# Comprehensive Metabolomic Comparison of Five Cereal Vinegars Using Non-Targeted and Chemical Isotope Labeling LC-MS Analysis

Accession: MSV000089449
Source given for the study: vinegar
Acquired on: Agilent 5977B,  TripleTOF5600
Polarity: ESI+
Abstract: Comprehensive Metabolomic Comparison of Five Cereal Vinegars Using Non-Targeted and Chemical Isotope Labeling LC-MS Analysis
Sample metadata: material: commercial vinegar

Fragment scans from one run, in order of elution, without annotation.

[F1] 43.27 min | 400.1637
74.0982 <11>;
88.0782 <6>;
258.8557 <16>;
277.9386 <6>;
289.8701 <17>;
355.1057 <100>

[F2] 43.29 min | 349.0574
55.9409 <17>;
91.0549 <100>;
136.9318 <11>;
143.8583 <16>;
149.0213 <22>;
156.8861 <13>;
174.9946 <12>;
201.8585 <52>;
213.8615 <13>;
214.8677 <13>;
226.9740 <14>;
272.9859 <15>;
276.9102 <15>;
302.9693 <20>

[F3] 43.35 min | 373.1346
73.0491 <35>;
75.0467 <8>;
207.0211 <7>;
209.0292 <8>;
224.9349 <8>;
250.9642 <11>;
250.9880 <20>;
251.9703 <10>;
252.9664 <54>;
267.0101 <41>;
267.9992 <14>;
268.9964 <100>;
283.0505 <20>;
357.0684 <61>

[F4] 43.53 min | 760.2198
73.0482 <23>;
147.0635 <23>;
221.0813 <42>;
281.0518 <100>;
282.0472 <46>;
283.0494 <38>;
341.0206 <36>;
342.0089 <14>;
343.0093 <31>;
355.0742 <15>;
431.0851 <57>;
503.1142 <22>;
504.1087 <22>;
505.1082 <44>

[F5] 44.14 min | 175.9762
55.9352 <12>;
56.9420 <6>;
60.9889 <19>;
62.9833 <26>;
71.9293 <20>;
72.9378 <39>;
72.9857 <38>;
77.0412 <6>;
79.0022 <28>;
81.0357 <10>;
88.9840 <23>;
116.9776 <100>;
116.9947 <28>;
117.9274 <12>

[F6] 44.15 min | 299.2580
73.0474 <8>;
191.9992 <3>;
193.0007 <12>;
207.0160 <3>;
207.0307 <10>;
248.9879 <3>;
250.9864 <44>;
267.0158 <68>;
281.0513 <28>;
282.1489 <11>;
283.0468 <100>

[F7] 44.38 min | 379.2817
149.0257 <6>;
156.8850 <6>;
172.8616 <5>;
173.0096 <6>;
180.9763 <5>;
186.9173 <5>;
204.9581 <22>;
248.9445 <14>;
248.9575 <29>;
252.9659 <17>;
266.9561 <8>;
272.9324 <6>;
323.0231 <17>;
379.2818 <100>

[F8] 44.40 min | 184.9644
53.9440 <19>;
54.9493 <18>;
55.0581 <22>;
57.9381 <67>;
58.9452 <38>;
70.0673 <31>;
70.9435 <27>;
71.9533 <39>;
84.9607 <100>;
98.9606 <95>;
99.9710 <25>;
104.9572 <17>;
120.9549 <37>;
168.0862 <20>

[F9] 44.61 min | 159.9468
55.9377 <41>;
56.9452 <100>;
60.9907 <3>;
67.9366 <3>;
71.9311 <8>;
72.0808 <3>;
72.9390 <40>;
73.9383 <10>;
91.0583 <3>;
97.9689 <36>;
100.9313 <21>;
113.9622 <9>;
118.9421 <6>
